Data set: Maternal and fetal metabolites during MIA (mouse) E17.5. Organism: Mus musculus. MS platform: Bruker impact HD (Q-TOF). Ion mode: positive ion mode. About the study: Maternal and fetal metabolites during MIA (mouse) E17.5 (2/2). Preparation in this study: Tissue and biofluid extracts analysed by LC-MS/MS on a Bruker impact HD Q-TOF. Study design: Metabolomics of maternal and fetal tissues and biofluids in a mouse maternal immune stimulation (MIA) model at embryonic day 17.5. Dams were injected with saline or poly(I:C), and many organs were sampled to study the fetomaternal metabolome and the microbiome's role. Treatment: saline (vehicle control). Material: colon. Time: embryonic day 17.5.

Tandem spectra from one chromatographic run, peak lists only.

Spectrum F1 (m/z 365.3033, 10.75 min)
mz_array: [89.0601, 195.1282, 229.1360, 251.0377, 301.1757, 315.2988, 339.2241, 363.2374, 363.2880, 365.3006]
intensity_array: [5, 11, 6, 6, 6, 5, 10, 15, 100, 84]

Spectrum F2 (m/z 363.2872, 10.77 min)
mz_array: [126.0602, 195.1288, 199.1194, 217.0704, 305.2537, 320.2077, 339.2276, 343.3098, 358.2249, 363.2877]
intensity_array: [6, 7, 6, 6, 7, 5, 21, 6, 5, 100]

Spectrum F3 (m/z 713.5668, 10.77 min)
mz_array: [355.2611, 356.2640, 357.2697, 377.2418, 378.2484, 381.2991, 382.3011, 383.3033]
intensity_array: [45, 12, 2, 17, 12, 100, 18, 2]

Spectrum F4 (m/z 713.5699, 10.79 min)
mz_array: [355.2599, 356.2649, 377.2424, 378.2451, 378.3056, 381.2978, 382.3011, 383.3015]
intensity_array: [55, 13, 17, 13, 2, 100, 20, 4]

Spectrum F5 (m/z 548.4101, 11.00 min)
mz_array: [155.0076, 175.0366, 376.3930, 377.3960, 394.4027, 474.3654, 530.3675, 536.9977, 546.3873, 548.4077]
intensity_array: [9, 6, 50, 10, 9, 7, 6, 11, 9, 100]

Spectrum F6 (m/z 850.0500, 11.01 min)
mz_array: [117.0936, 184.0746, 247.9393, 365.1970, 523.9534, 563.9661, 675.9864, 808.0022, 808.9995, 850.0485]
intensity_array: [5, 11, 6, 6, 6, 6, 6, 100, 12, 27]

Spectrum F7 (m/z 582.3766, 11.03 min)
mz_array: [88.0404, 106.0495, 184.0739, 397.3679, 398.3746, 410.3664, 477.3358, 564.3676, 580.4351, 582.3745]
intensity_array: [10, 11, 16, 100, 18, 11, 14, 20, 35, 56]

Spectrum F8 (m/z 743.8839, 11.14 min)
mz_array: [125.0017, 184.0701, 204.0916, 236.9891, 264.2681, 279.0034, 351.0281, 399.0499, 407.1591, 743.8905]
intensity_array: [29, 57, 44, 36, 100, 31, 29, 29, 40, 96]

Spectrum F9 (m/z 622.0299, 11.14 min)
mz_array: [245.9357, 249.9027, 265.9417, 267.9612, 290.9322, 393.9789, 477.9985, 540.0104, 619.3680, 622.0295]
intensity_array: [13, 5, 7, 7, 6, 6, 6, 8, 12, 100]

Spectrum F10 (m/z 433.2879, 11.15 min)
mz_array: [169.0258, 188.1062, 203.1173, 216.1423, 231.1510, 341.1810, 375.1985, 377.2193, 417.2518, 433.2868]
intensity_array: [22, 15, 15, 21, 18, 13, 12, 17, 12, 100]

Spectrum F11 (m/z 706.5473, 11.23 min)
mz_array: [184.0713, 264.2662, 265.2647, 282.2833, 300.2917, 526.4829, 527.4797, 544.4982, 545.5067, 579.9734]
intensity_array: [31, 27, 14, 14, 14, 64, 23, 100, 32, 13]

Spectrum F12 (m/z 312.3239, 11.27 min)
mz_array: [110.0704, 235.0570, 270.2773, 290.9233, 296.2621, 296.3074, 300.7292, 310.2004, 310.3109, 312.3246]
intensity_array: [7, 7, 25, 9, 8, 8, 13, 7, 17, 100]

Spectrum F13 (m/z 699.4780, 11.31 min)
mz_array: [81.0334, 184.0726, 264.2708, 579.0647, 688.4824, 688.9912, 696.9996, 697.3612, 697.4988, 699.4756]
intensity_array: [4, 10, 5, 4, 5, 5, 12, 5, 6, 100]

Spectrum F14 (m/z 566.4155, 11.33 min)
mz_array: [80.9482, 81.0690, 87.0457, 99.0805, 157.1281, 372.0379, 425.3985, 426.4016, 564.4231, 566.4186]
intensity_array: [6, 6, 6, 10, 6, 6, 100, 25, 8, 27]

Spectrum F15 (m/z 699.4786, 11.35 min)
mz_array: [175.1320, 184.0742, 215.1489, 235.1625, 284.0279, 444.2910, 578.5282, 661.4548, 697.5039, 699.4825]
intensity_array: [5, 9, 7, 5, 4, 4, 4, 5, 7, 100]

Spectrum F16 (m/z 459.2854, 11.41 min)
mz_array: [134.9808, 184.0858, 193.0119, 296.7893, 336.0184, 405.2503, 410.3391, 414.2435, 424.2915, 459.2864]
intensity_array: [12, 9, 8, 9, 9, 9, 11, 10, 9, 100]

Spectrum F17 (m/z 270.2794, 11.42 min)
mz_array: [81.0701, 85.0995, 110.1021, 125.1316, 137.0442, 139.1470, 157.0223, 209.0311, 251.0415, 270.2782]
intensity_array: [9, 7, 9, 12, 7, 7, 7, 8, 8, 100]

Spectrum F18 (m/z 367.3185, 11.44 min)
mz_array: [337.3512, 365.1371, 365.1927, 365.3027, 367.3183]
intensity_array: [1, 2, 1, 39, 100]

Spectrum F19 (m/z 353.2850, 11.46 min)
mz_array: [187.0555, 247.2042, 279.1527, 293.1652, 331.2298, 331.3002, 351.1083, 351.2339, 351.3090, 353.2855]
intensity_array: [5, 5, 5, 6, 6, 8, 5, 8, 6, 100]

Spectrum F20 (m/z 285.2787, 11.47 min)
mz_array: [85.1033, 86.1057, 89.0411, 89.0587, 125.1000, 145.1200, 265.2407, 267.2307, 272.1589, 285.2820]
intensity_array: [14, 4, 5, 4, 6, 5, 5, 4, 4, 100]

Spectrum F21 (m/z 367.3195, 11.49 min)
mz_array: [159.1176, 169.0372, 184.0769, 314.0276, 341.2800, 352.9237, 365.1217, 365.2453, 365.3040, 367.3193]
intensity_array: [3, 3, 3, 3, 3, 4, 4, 4, 12, 100]

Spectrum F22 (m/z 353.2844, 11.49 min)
mz_array: [97.0434, 131.0916, 133.1021, 276.8730, 310.1963, 313.2885, 329.2882, 331.3105, 351.1957, 353.2854]
intensity_array: [8, 23, 9, 9, 8, 19, 11, 18, 9, 100]

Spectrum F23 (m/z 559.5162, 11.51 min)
mz_array: [123.1199, 186.0948, 313.9776, 384.9541, 407.2429, 494.7140, 500.1575, 522.6635, 556.3937, 559.5173]
intensity_array: [3, 2, 2, 2, 3, 4, 3, 2, 5, 100]

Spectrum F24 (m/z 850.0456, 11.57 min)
mz_array: [173.9948, 184.0710, 299.9324, 466.0025, 543.9662, 675.9663, 807.9983, 809.0068, 846.5818, 850.0487]
intensity_array: [3, 11, 4, 4, 4, 12, 100, 21, 4, 28]

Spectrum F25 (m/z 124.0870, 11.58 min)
mz_array: [116.9717, 124.0873]
intensity_array: [8, 100]

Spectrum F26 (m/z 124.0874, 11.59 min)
mz_array: [116.9725, 124.0867]
intensity_array: [7, 100]

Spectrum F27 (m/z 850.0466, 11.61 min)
mz_array: [184.0728, 245.9406, 523.4814, 543.9613, 675.9828, 676.9786, 807.9990, 809.0079, 847.5604, 850.0444]
intensity_array: [10, 8, 5, 6, 18, 6, 100, 20, 6, 47]

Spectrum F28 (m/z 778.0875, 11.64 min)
mz_array: [124.9986, 184.0727, 264.2689, 579.9768, 693.9980, 756.5590, 757.5466, 758.5623, 774.5463, 774.6444]
intensity_array: [11, 100, 17, 14, 34, 25, 15, 11, 15, 16]

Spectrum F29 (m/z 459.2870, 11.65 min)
mz_array: [184.0765, 225.1137, 285.8117, 298.8213, 311.2915, 420.0550, 436.7473, 457.2796, 457.3572, 459.2843]
intensity_array: [9, 6, 6, 6, 9, 6, 7, 8, 10, 100]

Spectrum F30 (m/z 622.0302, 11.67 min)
mz_array: [184.0697, 413.9722, 477.9942, 481.2597, 540.0048, 602.4742, 619.3765, 620.3719, 620.4796, 622.0231]
intensity_array: [12, 6, 8, 9, 14, 6, 12, 15, 7, 100]
